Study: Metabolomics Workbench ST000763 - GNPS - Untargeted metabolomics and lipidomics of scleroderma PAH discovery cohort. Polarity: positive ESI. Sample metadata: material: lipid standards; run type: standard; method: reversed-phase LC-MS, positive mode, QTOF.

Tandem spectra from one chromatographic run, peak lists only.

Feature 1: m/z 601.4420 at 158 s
| m/z | rel. int. |
|---|---|
| 601.4420 | 999 |
| 59.0638 | 162 |

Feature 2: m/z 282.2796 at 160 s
| m/z | rel. int. |
|---|---|
| 282.2758 | 962 |
| 247.1210 | 137 |
| 223.1404 | 44 |
| 209.1054 | 42 |
| 198.0844 | 123 |
| 181.0549 | 157 |
| 180.9799 | 999 |
| 161.9979 | 111 |
| 139.0090 | 69 |
| 102.9677 | 89 |
| 101.9512 | 118 |
| 100.0456 | 29 |
| 73.0316 | 75 |

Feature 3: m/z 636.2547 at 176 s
| m/z | rel. int. |
|---|---|
| 636.2533 | 999 |
| 575.9986 | 80 |
| 100.1103 | 249 |

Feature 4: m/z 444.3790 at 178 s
| m/z | rel. int. |
|---|---|
| 444.3820 | 999 |
| 427.3129 | 248 |
| 399.2583 | 60 |
| 384.0049 | 47 |
| 361.1889 | 103 |
| 340.0077 | 133 |
| 315.1757 | 234 |
| 310.2010 | 85 |
| 279.9648 | 70 |
| 258.0000 | 77 |
| 235.9782 | 55 |
| 217.9744 | 89 |
| 217.9584 | 62 |
| 175.9177 | 151 |
| 121.0646 | 59 |
| 118.1284 | 52 |
| 100.1164 | 132 |
| 59.0622 | 101 |

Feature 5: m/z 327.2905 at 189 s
| m/z | rel. int. |
|---|---|
| 327.2890 | 999 |
| 251.0508 | 43 |
| 250.9981 | 143 |
| 233.0393 | 41 |
| 228.0896 | 55 |
| 215.0293 | 222 |
| 187.0285 | 50 |
| 174.9935 | 322 |
| 153.0619 | 45 |
| 152.0661 | 11 |
| 100.1132 | 9 |
| 98.9857 | 248 |
| 88.0768 | 25 |
| 80.9758 | 16 |
| 77.0369 | 72 |

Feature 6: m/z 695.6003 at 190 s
| m/z | rel. int. |
|---|---|
| 695.6011 | 220 |
| 580.5428 | 188 |
| 351.3077 | 999 |

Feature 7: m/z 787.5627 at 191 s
| m/z | rel. int. |
|---|---|
| 787.5580 | 999 |
| 727.5370 | 371 |
| 695.5001 | 24 |
| 653.5040 | 68 |
| 635.4895 | 54 |
| 443.2690 | 966 |
| 401.2610 | 78 |
| 383.2464 | 100 |
| 309.2092 | 321 |

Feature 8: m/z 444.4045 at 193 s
| m/z | rel. int. |
|---|---|
| 444.4018 | 901 |
| 427.2967 | 42 |
| 399.2613 | 27 |
| 399.2456 | 51 |
| 384.2765 | 27 |
| 384.2569 | 194 |
| 354.2421 | 38 |
| 315.1737 | 130 |
| 310.2155 | 999 |
| 309.2095 | 257 |
| 100.1137 | 692 |
| 83.0906 | 34 |
| 83.0847 | 25 |
| 59.0702 | 24 |
| 59.0621 | 34 |

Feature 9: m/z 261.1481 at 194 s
| m/z | rel. int. |
|---|---|
| 201.0587 | 440 |
| 160.0389 | 224 |
| 159.0010 | 186 |
| 158.9886 | 56 |
| 141.0051 | 806 |
| 140.0006 | 542 |
| 99.9783 | 708 |
| 98.9750 | 999 |

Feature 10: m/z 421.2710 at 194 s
| m/z | rel. int. |
|---|---|
| 361.0488 | 72 |
| 338.9623 | 210 |
| 326.0496 | 310 |
| 316.9506 | 34 |
| 301.0009 | 33 |
| 300.9851 | 198 |
| 298.8755 | 33 |
| 257.0067 | 652 |
| 256.9931 | 132 |
| 256.9580 | 92 |
| 198.9568 | 287 |
| 196.9181 | 27 |
| 169.0257 | 999 |
| 154.9305 | 119 |
| 143.1564 | 46 |
| 113.0010 | 101 |
| 112.9166 | 81 |

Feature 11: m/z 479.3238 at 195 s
| m/z | rel. int. |
|---|---|
| 479.3282 | 999 |
| 356.9932 | 16 |
| 356.8386 | 16 |
| 314.9937 | 88 |
| 252.8988 | 13 |
| 88.1127 | 64 |
| 88.0803 | 123 |
| 59.0631 | 231 |

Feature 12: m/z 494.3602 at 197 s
| m/z | rel. int. |
|---|---|
| 494.3645 | 999 |
| 370.1370 | 84 |
| 298.9823 | 114 |
| 269.8628 | 144 |
| 100.1160 | 66 |
| 74.1000 | 651 |

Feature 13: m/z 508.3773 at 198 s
| m/z | rel. int. |
|---|---|
| 508.3719 | 999 |
| 491.3073 | 18 |
| 491.2823 | 36 |
| 448.0684 | 40 |
| 387.9196 | 11 |
| 88.1127 | 526 |
| 88.0772 | 335 |
| 70.0670 | 12 |

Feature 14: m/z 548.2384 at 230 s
| m/z | rel. int. |
|---|---|
| 548.2390 | 558 |
| 531.2103 | 328 |
| 489.2436 | 178 |
| 427.9002 | 38 |
| 381.9139 | 48 |
| 380.8610 | 48 |
| 355.0754 | 140 |
| 291.1513 | 95 |
| 291.1403 | 164 |
| 267.0000 | 177 |
| 217.1249 | 999 |
| 207.0392 | 36 |
| 191.0465 | 60 |
| 175.0787 | 107 |
| 175.0604 | 107 |
| 159.0812 | 94 |
| 133.0140 | 100 |
| 117.0372 | 67 |

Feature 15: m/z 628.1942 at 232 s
| m/z | rel. int. |
|---|---|
| 628.1939 | 598 |
| 611.1646 | 55 |
| 593.1648 | 46 |
| 445.1248 | 263 |
| 429.0880 | 208 |
| 389.1179 | 35 |
| 371.1018 | 999 |
| 355.0692 | 891 |
| 341.0205 | 175 |
| 339.0337 | 22 |
| 297.0843 | 74 |
| 281.0533 | 154 |
| 267.0009 | 240 |
| 241.0751 | 31 |
| 223.0636 | 228 |
| 207.0335 | 96 |
| 73.0490 | 22 |

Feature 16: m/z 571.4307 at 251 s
| m/z | rel. int. |
|---|---|
| 571.4240 | 159 |
| 413.2627 | 396 |
| 383.3337 | 999 |

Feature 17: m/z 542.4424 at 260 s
| m/z | rel. int. |
|---|---|
| 542.4453 | 999 |
| 525.3378 | 72 |
| 507.3393 | 319 |
| 253.0374 | 19 |
| 235.0253 | 12 |
| 225.0063 | 189 |
| 196.9805 | 22 |
| 100.1130 | 260 |

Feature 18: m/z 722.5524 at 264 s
| m/z | rel. int. |
|---|---|
| 722.5527 | 999 |
| 714.0343 | 67 |
| 705.4874 | 13 |
| 496.3786 | 14 |
| 452.2216 | 20 |
| 451.2074 | 10 |
| 443.8460 | 13 |
| 347.2708 | 18 |
| 291.2112 | 13 |
| 289.2413 | 11 |
| 233.1745 | 41 |
| 231.1978 | 37 |
| 175.1290 | 11 |
| 173.1538 | 52 |
| 117.0913 | 15 |
| 115.1153 | 18 |
| 101.0979 | 17 |
| 59.0506 | 13 |

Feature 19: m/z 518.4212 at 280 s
| m/z | rel. int. |
|---|---|
| 518.4175 | 999 |
| 100.1123 | 323 |
| 83.0868 | 44 |

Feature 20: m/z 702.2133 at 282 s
| m/z | rel. int. |
|---|---|
| 702.2132 | 999 |
| 685.1888 | 17 |
| 667.1798 | 122 |
| 519.1566 | 17 |
| 503.1025 | 16 |
| 463.1373 | 16 |
| 445.1211 | 363 |
| 429.0894 | 432 |
| 371.1015 | 536 |
| 355.0699 | 553 |
| 341.0193 | 271 |
| 297.0807 | 84 |
| 281.0524 | 176 |
| 266.9985 | 135 |
| 223.0636 | 130 |
| 221.0829 | 15 |
| 207.0320 | 45 |
| 73.0485 | 16 |

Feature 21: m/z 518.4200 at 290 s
| m/z | rel. int. |
|---|---|
| 518.4190 | 999 |
| 100.1125 | 375 |
| 83.0870 | 18 |

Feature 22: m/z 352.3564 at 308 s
| m/z | rel. int. |
|---|---|
| 352.3560 | 999 |
| 279.0937 | 223 |
| 269.0861 | 37 |
| 201.0494 | 11 |
| 128.9561 | 9 |
| 127.0853 | 34 |
| 88.1147 | 14 |
| 74.0999 | 33 |
| 59.0649 | 59 |

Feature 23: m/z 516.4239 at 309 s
| m/z | rel. int. |
|---|---|
| 516.4270 | 909 |
| 433.2090 | 999 |
| 100.1148 | 120 |

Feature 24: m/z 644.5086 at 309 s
| m/z | rel. int. |
|---|---|
| 609.4684 | 303 |
| 483.3677 | 999 |
| 459.2732 | 658 |
| 439.3673 | 489 |
| 371.2344 | 47 |
| 343.2231 | 91 |
| 227.1335 | 74 |
| 133.0931 | 149 |
| 133.0838 | 85 |
| 89.0652 | 70 |
| 89.0578 | 162 |

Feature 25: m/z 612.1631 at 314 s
| m/z | rel. int. |
|---|---|
| 612.1623 | 554 |
| 595.1340 | 186 |
| 373.0866 | 39 |
| 355.0712 | 714 |
| 299.0621 | 67 |
| 297.0829 | 535 |
| 281.0515 | 999 |
| 266.9992 | 42 |
| 265.0201 | 40 |
| 223.0636 | 249 |
| 207.0330 | 149 |

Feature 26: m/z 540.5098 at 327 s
| m/z | rel. int. |
|---|---|
| 540.5089 | 999 |
| 538.7794 | 42 |
| 133.0851 | 21 |
| 59.0628 | 242 |

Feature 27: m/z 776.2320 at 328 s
| m/z | rel. int. |
|---|---|
| 776.2331 | 999 |
| 741.1946 | 154 |
| 519.1403 | 65 |
| 503.1071 | 138 |
| 445.1197 | 233 |
| 429.0898 | 200 |
| 415.0303 | 34 |
| 389.1157 | 22 |
| 371.1016 | 404 |
| 355.0702 | 400 |
| 341.0181 | 165 |
| 297.0817 | 79 |
| 281.0509 | 181 |
| 266.9988 | 49 |
| 223.0630 | 55 |
| 221.0863 | 14 |
| 207.0312 | 24 |
| 147.0650 | 10 |

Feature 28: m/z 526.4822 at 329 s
| m/z | rel. int. |
|---|---|
| 526.4885 | 999 |
| 100.1141 | 458 |

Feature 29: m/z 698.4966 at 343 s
| m/z | rel. int. |
|---|---|
| 698.4973 | 999 |
| 681.4767 | 77 |
| 681.4325 | 268 |
| 653.4725 | 150 |
| 653.4457 | 253 |
| 603.1309 | 90 |
| 533.3760 | 68 |
| 295.0997 | 50 |
| 105.0727 | 150 |

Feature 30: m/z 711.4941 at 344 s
| m/z | rel. int. |
|---|---|
| 711.4885 | 999 |
| 651.2944 | 114 |
| 569.2956 | 53 |
| 59.0709 | 9 |
| 59.0622 | 49 |

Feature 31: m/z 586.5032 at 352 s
| m/z | rel. int. |
|---|---|
| 88.1136 | 999 |
| 88.0771 | 704 |

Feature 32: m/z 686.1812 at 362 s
| m/z | rel. int. |
|---|---|
| 686.1835 | 999 |
| 429.0928 | 105 |
| 373.0801 | 32 |
| 371.1013 | 534 |
| 355.0705 | 867 |
| 341.0149 | 70 |
| 297.0842 | 94 |
| 281.0516 | 252 |
| 267.0002 | 120 |
| 223.0656 | 99 |
| 207.0299 | 51 |

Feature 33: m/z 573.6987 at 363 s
| m/z | rel. int. |
|---|---|
| 573.7037 | 999 |
| 207.1853 | 37 |
| 183.1856 | 7 |
| 125.1092 | 36 |
| 89.1165 | 9 |
| 88.1101 | 5 |
| 59.0636 | 18 |

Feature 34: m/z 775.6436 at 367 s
| m/z | rel. int. |
|---|---|
| 775.6472 | 140 |
| 717.5934 | 999 |
| 184.0733 | 235 |

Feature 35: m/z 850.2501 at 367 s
| m/z | rel. int. |
|---|---|
| 850.2504 | 999 |
| 815.2392 | 39 |
| 815.2052 | 123 |
| 577.1227 | 30 |
| 519.1425 | 20 |
| 503.1203 | 17 |
| 503.0970 | 20 |
| 445.1202 | 190 |
| 429.0883 | 154 |
| 415.0327 | 17 |
| 371.1021 | 287 |
| 355.0699 | 423 |
| 341.0190 | 127 |
| 297.0871 | 26 |
| 281.0529 | 73 |
| 266.9976 | 47 |
| 223.0626 | 34 |
| 221.0836 | 22 |

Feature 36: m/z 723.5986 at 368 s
| m/z | rel. int. |
|---|---|
| 723.6008 | 999 |
| 664.5761 | 17 |
| 664.5281 | 331 |
| 540.5317 | 255 |
| 534.5291 | 8 |
| 510.5142 | 23 |

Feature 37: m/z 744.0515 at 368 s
| m/z | rel. int. |
|---|---|
| 744.0494 | 999 |
| 714.4992 | 16 |
| 711.4353 | 16 |
| 534.5210 | 83 |
| 516.5250 | 95 |
| 516.5063 | 14 |
| 477.2917 | 39 |
| 294.2810 | 21 |
| 184.0757 | 24 |

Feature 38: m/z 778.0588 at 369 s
| m/z | rel. int. |
|---|---|
| 778.0679 | 303 |
| 748.0522 | 74 |
| 747.5462 | 44 |
| 740.5757 | 80 |
| 739.5765 | 375 |
| 720.5975 | 50 |
| 719.6019 | 999 |
| 718.6077 | 83 |
| 718.5901 | 48 |
| 718.5417 | 93 |
| 717.5974 | 146 |
| 680.5054 | 101 |
| 557.5169 | 22 |
| 556.5126 | 49 |
| 516.5255 | 21 |
| 185.0743 | 66 |
| 184.0731 | 222 |

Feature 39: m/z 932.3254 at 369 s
| m/z | rel. int. |
|---|---|
| 932.3188 | 999 |
| 737.0655 | 584 |
| 736.5637 | 818 |
| 100.1165 | 233 |
| 100.1115 | 52 |

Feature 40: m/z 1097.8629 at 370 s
| m/z | rel. int. |
|---|---|
| 1097.8661 | 490 |
| 739.5739 | 999 |
| 680.5031 | 174 |
| 556.5069 | 62 |

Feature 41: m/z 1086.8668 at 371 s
| m/z | rel. int. |
|---|---|
| 1086.8718 | 999 |
| 1051.7747 | 17 |
| 1045.7412 | 17 |
| 863.5537 | 21 |
| 741.5791 | 39 |
| 740.5823 | 39 |
| 740.5565 | 24 |
| 739.5738 | 611 |
| 717.5953 | 807 |
| 681.5104 | 19 |
| 680.4941 | 119 |
| 556.5204 | 17 |
| 184.0714 | 112 |

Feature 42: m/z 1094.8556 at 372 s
| m/z | rel. int. |
|---|---|
| 1094.8586 | 999 |
| 740.5820 | 26 |
| 739.5909 | 84 |
| 736.5687 | 81 |
| 736.5450 | 13 |
| 534.5211 | 22 |

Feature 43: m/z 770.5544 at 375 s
| m/z | rel. int. |
|---|---|
| 770.5529 | 999 |
| 753.5516 | 28 |
| 683.5196 | 21 |
| 672.5807 | 7 |
| 671.4186 | 14 |
| 585.5392 | 10 |
| 581.5440 | 367 |
| 580.5375 | 96 |
| 579.5354 | 298 |
| 328.2947 | 8 |
| 192.0251 | 53 |
| 100.1139 | 12 |

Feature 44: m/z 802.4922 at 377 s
| m/z | rel. int. |
|---|---|
| 802.4982 | 999 |
| 715.4590 | 624 |
| 623.1299 | 18 |
| 579.5399 | 33 |
| 532.2347 | 303 |
| 504.2555 | 13 |
| 463.2350 | 18 |
| 445.2026 | 222 |
| 223.9798 | 29 |

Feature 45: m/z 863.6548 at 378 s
| m/z | rel. int. |
|---|---|
| 863.6497 | 365 |
| 804.4824 | 29 |
| 803.4978 | 317 |
| 764.5449 | 484 |
| 716.4808 | 78 |
| 716.4571 | 80 |
| 715.4843 | 32 |
| 579.5367 | 999 |
| 533.2434 | 61 |
| 532.2369 | 75 |
| 445.2039 | 21 |

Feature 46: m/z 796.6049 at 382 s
| m/z | rel. int. |
|---|---|
| 796.6068 | 710 |
| 579.5347 | 999 |
| 327.2910 | 35 |

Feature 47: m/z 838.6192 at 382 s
| m/z | rel. int. |
|---|---|
| 838.6258 | 999 |
| 580.5411 | 9 |
| 579.5354 | 377 |
| 100.1132 | 13 |
| 88.1132 | 18 |
| 88.0773 | 28 |

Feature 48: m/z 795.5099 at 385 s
| m/z | rel. int. |
|---|---|
| 795.5131 | 999 |
| 778.5586 | 141 |
| 700.2723 | 55 |
| 579.5354 | 921 |
| 198.9740 | 22 |

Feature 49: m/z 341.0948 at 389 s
| m/z | rel. int. |
|---|---|
| 341.0972 | 999 |
| 299.1793 | 200 |
| 165.0670 | 74 |
| 107.9694 | 30 |
| 77.0370 | 51 |

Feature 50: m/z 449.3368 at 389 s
| m/z | rel. int. |
|---|---|
| 389.0219 | 87 |
| 350.3336 | 329 |
| 345.0019 | 41 |
| 59.0630 | 999 |

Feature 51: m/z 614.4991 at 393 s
| m/z | rel. int. |
|---|---|
| 614.5055 | 999 |
| 597.3663 | 15 |
| 579.3730 | 74 |
| 563.3469 | 33 |
| 563.3260 | 48 |
| 551.3260 | 18 |
| 549.3333 | 13 |
| 429.2354 | 21 |
| 309.0874 | 7 |
| 309.0397 | 9 |
| 297.0160 | 17 |
| 281.0106 | 60 |
| 267.0002 | 14 |
| 252.9857 | 24 |
| 100.1102 | 11 |
| 88.1134 | 304 |
| 88.0773 | 186 |
| 70.0696 | 7 |

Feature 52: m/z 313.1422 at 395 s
| m/z | rel. int. |
|---|---|
| 205.0903 | 220 |
| 149.0227 | 999 |
| 91.0552 | 994 |
| 65.0441 | 21 |

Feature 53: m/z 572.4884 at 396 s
| m/z | rel. int. |
|---|---|
| 555.4277 | 762 |
| 537.3342 | 999 |
| 512.2824 | 244 |
| 414.2726 | 877 |
| 182.1746 | 436 |
| 133.0819 | 373 |
| 100.1170 | 944 |
| 100.1092 | 243 |

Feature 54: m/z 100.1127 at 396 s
| m/z | rel. int. |
|---|---|
| 100.1140 | 631 |
| 83.0872 | 676 |
| 55.0576 | 999 |
| 53.0427 | 36 |

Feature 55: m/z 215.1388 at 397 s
| m/z | rel. int. |
|---|---|
| 154.9971 | 29 |
| 154.9761 | 936 |
| 154.9339 | 29 |
| 131.9645 | 198 |
| 113.9509 | 999 |
| 110.9863 | 24 |
| 71.9403 | 195 |
| 69.9632 | 96 |
| 54.9411 | 148 |

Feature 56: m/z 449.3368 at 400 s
| m/z | rel. int. |
|---|---|
| 449.3355 | 999 |
| 350.3315 | 97 |
| 329.0052 | 141 |
| 59.0643 | 549 |

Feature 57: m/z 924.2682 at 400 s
| m/z | rel. int. |
|---|---|
| 924.2715 | 999 |
| 889.2371 | 109 |
| 873.2125 | 13 |
| 651.1511 | 15 |
| 519.1510 | 13 |
| 519.1301 | 13 |
| 503.1050 | 35 |
| 445.1212 | 149 |
| 429.0882 | 191 |
| 415.0434 | 15 |
| 371.1030 | 215 |
| 355.0707 | 248 |
| 341.0190 | 78 |
| 297.0817 | 23 |
| 281.0507 | 64 |
| 266.9988 | 38 |
| 223.0651 | 18 |
| 221.0829 | 10 |

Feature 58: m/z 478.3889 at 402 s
| m/z | rel. int. |
|---|---|
| 478.3832 | 999 |
| 413.2796 | 30 |
| 100.1177 | 29 |
| 88.1133 | 846 |
| 88.0773 | 281 |
| 70.0676 | 21 |

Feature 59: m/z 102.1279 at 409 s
| m/z | rel. int. |
|---|---|
| 102.1294 | 999 |
| 74.0990 | 49 |
| 60.0848 | 147 |
| 60.0473 | 675 |
| 58.0672 | 52 |

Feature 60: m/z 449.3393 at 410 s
| m/z | rel. int. |
|---|---|
| 449.3353 | 999 |
| 391.0010 | 156 |
| 59.0622 | 233 |

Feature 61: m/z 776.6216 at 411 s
| m/z | rel. int. |
|---|---|
| 776.6202 | 999 |
| 716.4630 | 572 |
| 715.4464 | 90 |
| 609.2485 | 22 |
| 579.5287 | 33 |
| 446.2008 | 78 |
| 445.2047 | 115 |
| 100.1126 | 68 |

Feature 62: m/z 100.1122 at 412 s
| m/z | rel. int. |
|---|---|
| 100.1140 | 697 |
| 83.0876 | 716 |
| 55.0578 | 999 |
| 53.0419 | 38 |

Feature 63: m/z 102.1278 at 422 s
| m/z | rel. int. |
|---|---|
| 102.1294 | 999 |
| 84.0840 | 21 |
| 74.0982 | 67 |
| 72.0828 | 22 |
| 60.0852 | 128 |
| 60.0479 | 620 |
| 59.8991 | 18 |
| 59.0642 | 24 |
| 58.0681 | 103 |

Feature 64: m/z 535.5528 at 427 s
| m/z | rel. int. |
|---|---|
| 517.5182 | 193 |
| 505.5165 | 52 |
| 283.2838 | 145 |
| 282.2798 | 130 |
| 265.2733 | 999 |
| 264.2693 | 849 |
| 253.2727 | 81 |
| 252.2694 | 85 |

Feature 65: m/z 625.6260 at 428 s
| m/z | rel. int. |
|---|---|
| 625.6279 | 999 |
| 552.5355 | 205 |
| 534.5242 | 369 |
| 264.2784 | 142 |
| 264.2623 | 142 |
| 74.1003 | 50 |

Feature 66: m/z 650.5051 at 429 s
| m/z | rel. int. |
|---|---|
| 650.5098 | 999 |
| 552.5364 | 71 |
| 534.5231 | 93 |
| 334.2621 | 106 |
| 334.2458 | 37 |

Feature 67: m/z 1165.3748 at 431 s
| m/z | rel. int. |
|---|---|
| 1165.3799 | 689 |
| 1147.3207 | 26 |
| 785.5967 | 21 |
| 784.5797 | 999 |
| 762.5970 | 21 |
| 725.5019 | 151 |
| 601.5115 | 70 |

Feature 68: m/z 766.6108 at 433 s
| m/z | rel. int. |
|---|---|
| 766.6118 | 999 |
| 721.5829 | 44 |
| 721.5488 | 77 |
| 581.5779 | 8 |
| 581.5422 | 147 |
| 580.5370 | 148 |
| 579.5372 | 101 |
| 187.0775 | 7 |
| 186.0775 | 55 |
| 185.0905 | 7 |
| 185.0737 | 32 |
| 184.0739 | 93 |

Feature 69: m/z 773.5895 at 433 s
| m/z | rel. int. |
|---|---|
| 773.5888 | 294 |
| 762.6121 | 999 |
| 762.5825 | 329 |
| 760.1320 | 243 |
| 730.4431 | 262 |
| 725.5003 | 143 |
| 579.5467 | 42 |
| 492.3324 | 39 |
| 430.2459 | 37 |
| 184.0780 | 233 |
| 146.9860 | 128 |

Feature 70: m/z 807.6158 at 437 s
| m/z | rel. int. |
|---|---|
| 720.5521 | 736 |
| 580.5370 | 69 |
| 579.5335 | 999 |

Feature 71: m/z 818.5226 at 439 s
| m/z | rel. int. |
|---|---|
| 818.5284 | 398 |
| 758.5020 | 999 |
| 715.4655 | 158 |
| 506.2505 | 24 |
| 488.2438 | 31 |
| 445.2071 | 70 |
| 432.2227 | 31 |

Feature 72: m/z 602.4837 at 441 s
| m/z | rel. int. |
|---|---|
| 602.4864 | 999 |
| 537.2607 | 28 |
| 519.3073 | 5 |
| 88.1143 | 181 |
| 88.0770 | 175 |

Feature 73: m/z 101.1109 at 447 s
| m/z | rel. int. |
|---|---|
| 101.1119 | 999 |
| 84.0900 | 392 |
| 83.0848 | 21 |
| 60.0881 | 14 |
| 59.0622 | 229 |
| 56.0606 | 345 |
| 55.0578 | 234 |
| 54.0437 | 26 |

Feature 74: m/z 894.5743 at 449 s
| m/z | rel. int. |
|---|---|
| 834.5275 | 279 |
| 834.4473 | 581 |
| 834.4235 | 627 |
| 834.3900 | 999 |
| 831.5017 | 371 |
| 784.6002 | 315 |
| 774.4454 | 470 |
| 722.4932 | 346 |
| 451.2084 | 342 |
| 100.1097 | 64 |
